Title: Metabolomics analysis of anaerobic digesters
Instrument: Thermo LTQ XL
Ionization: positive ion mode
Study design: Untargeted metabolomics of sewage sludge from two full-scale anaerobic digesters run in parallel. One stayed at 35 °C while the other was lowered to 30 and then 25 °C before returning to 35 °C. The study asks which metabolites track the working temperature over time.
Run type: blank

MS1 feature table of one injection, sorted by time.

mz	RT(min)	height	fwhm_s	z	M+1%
628.194	0.56	6.8e3	4	-	-
223.063	0.56	6.2e3	5	-	-
467.953	0.56	6.1e3	16	-	-
389.111	0.58	1.7e4	5	-	-
167.055	0.58	7.3e3	5	-	-
315.083	0.59	9.6e3	5	-	-
304.175	0.59	8.6e3	9	-	-
249.206	0.65	1.6e4	5	-	-
165.113	0.65	8.0e3	8	-	-
100.112	0.65	7.9e3	17	-	-
235.154	0.67	1.2e4	8	-	-
165.108	0.67	8.3e3	20	-	-
394.352	0.69	1.2e4	15	-	-
118.086	0.69	1.0e4	8	-	-
326.065	0.69	6.1e3	18	-	-
377.326	0.70	9.4e3	13	-	-
105.042	0.70	9.3e3	4	-	-
380.337	0.70	5.8e3	9	-	-
164.110	0.72	1.7e5	7	-	-
74.096	0.72	9.0e4	16	-	-
228.195	0.72	3.5e4	6	-	-
458.347	0.72	2.7e4	6	1	17
163.132	0.72	5.7e3	24	-	-
207.159	0.73	5.9e4	5	-	-
224.185	0.73	1.4e4	5	-	-
452.394	0.73	1.2e4	6	-	-
60.044	0.75	3.4e5	7	-	-
438.378	0.75	3.1e4	6	1	26
151.096	0.75	1.5e4	35	-	-
171.149	0.77	1.4e5	17	-	-
144.982	0.77	5.5e4	8	-	-
146.980	0.77	1.8e4	8	-	-
424.362	0.77	1.5e4	6	-	-
198.922	0.77	8.6e3	12	-	-
251.185	0.78	1.5e5	3	-	-
482.404	0.78	1.3e5	4	-	-
526.430	0.78	7.3e4	3	-	-
468.388	0.78	5.6e4	5	-	-
273.167	0.78	5.3e4	3	-	-
502.372	0.78	3.8e4	3	-	-
